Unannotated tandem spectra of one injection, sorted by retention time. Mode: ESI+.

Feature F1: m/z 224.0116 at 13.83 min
(163.128, 13)
(173.199, 14)
(177.126, 6)
(181.957, 23)
(182.946, 100)

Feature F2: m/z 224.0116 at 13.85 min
(149.094, 4)
(163.064, 12)
(164.101, 5)
(173.172, 13)
(177.052, 10)
(181.132, 4)
(182.035, 13)
(182.926, 100)
(187.150, 5)

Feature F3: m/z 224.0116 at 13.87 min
(149.029, 8)
(163.094, 17)
(173.054, 9)
(177.041, 9)
(181.928, 19)
(182.949, 100)
(183.798, 5)
(187.185, 7)

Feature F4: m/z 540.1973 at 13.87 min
(285.144, 4)
(303.098, 4)
(444.036, 7)
(462.087, 90)
(463.138, 9)
(490.045, 100)
(491.089, 13)
(494.008, 10)
(504.168, 7)

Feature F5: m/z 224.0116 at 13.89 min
(163.124, 16)
(177.183, 9)
(178.146, 4)
(181.980, 15)
(182.952, 100)
(187.215, 5)

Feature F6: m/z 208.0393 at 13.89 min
(105.047, 11)
(119.140, 16)
(121.143, 11)
(131.069, 11)
(133.102, 6)
(143.095, 13)
(145.089, 23)
(146.113, 8)
(147.106, 100)
(148.105, 14)
(151.078, 4)
(156.077, 19)
(161.105, 16)
(166.917, 4)
(171.036, 21)
(174.103, 21)

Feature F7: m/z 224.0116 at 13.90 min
(149.082, 7)
(151.108, 6)
(163.179, 16)
(177.039, 10)
(181.051, 4)
(182.092, 18)
(182.926, 100)
(187.178, 5)

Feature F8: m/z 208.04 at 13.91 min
(105.122, 12)
(119.079, 14)
(121.126, 12)
(131.089, 13)
(133.116, 8)
(143.186, 11)
(145.133, 23)
(146.025, 7)
(147.133, 100)
(148.102, 14)
(151.037, 5)
(156.143, 19)
(161.100, 17)
(166.945, 6)
(171.116, 24)
(174.089, 25)

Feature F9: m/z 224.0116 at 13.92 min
(149.123, 5)
(163.085, 21)
(167.151, 4)
(177.231, 5)
(181.035, 5)
(181.976, 17)
(182.892, 100)
(183.909, 5)

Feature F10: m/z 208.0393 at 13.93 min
(105.133, 12)
(119.093, 13)
(121.082, 12)
(131.079, 12)
(133.131, 7)
(143.096, 12)
(145.080, 21)
(146.107, 8)
(147.090, 100)
(148.108, 12)
(151.045, 5)
(156.065, 16)
(161.086, 15)
(171.099, 22)
(172.118, 5)
(174.057, 20)

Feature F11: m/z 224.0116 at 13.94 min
(163.058, 12)
(177.207, 5)
(181.036, 5)
(182.024, 16)
(182.900, 100)
(183.956, 5)
(187.198, 7)

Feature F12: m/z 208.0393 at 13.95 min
(105.125, 13)
(119.087, 14)
(121.093, 9)
(131.098, 12)
(133.138, 7)
(143.114, 12)
(145.105, 25)
(146.105, 7)
(147.138, 100)
(148.052, 12)
(151.152, 8)
(156.084, 16)
(161.063, 21)
(166.008, 6)
(166.919, 8)
(171.166, 20)
(172.098, 5)
(174.021, 21)

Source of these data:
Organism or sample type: Thalassiosira pseudonana
MS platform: Thermo Scientific LTQ FT Ultra
This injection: extract: 90:10 water:acetonitrile; method: reverse phase LC, LTQ FT Ultra, ESI positive
Dataset: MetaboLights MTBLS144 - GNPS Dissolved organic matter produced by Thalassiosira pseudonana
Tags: Thalassiosira pseudonana
Accession: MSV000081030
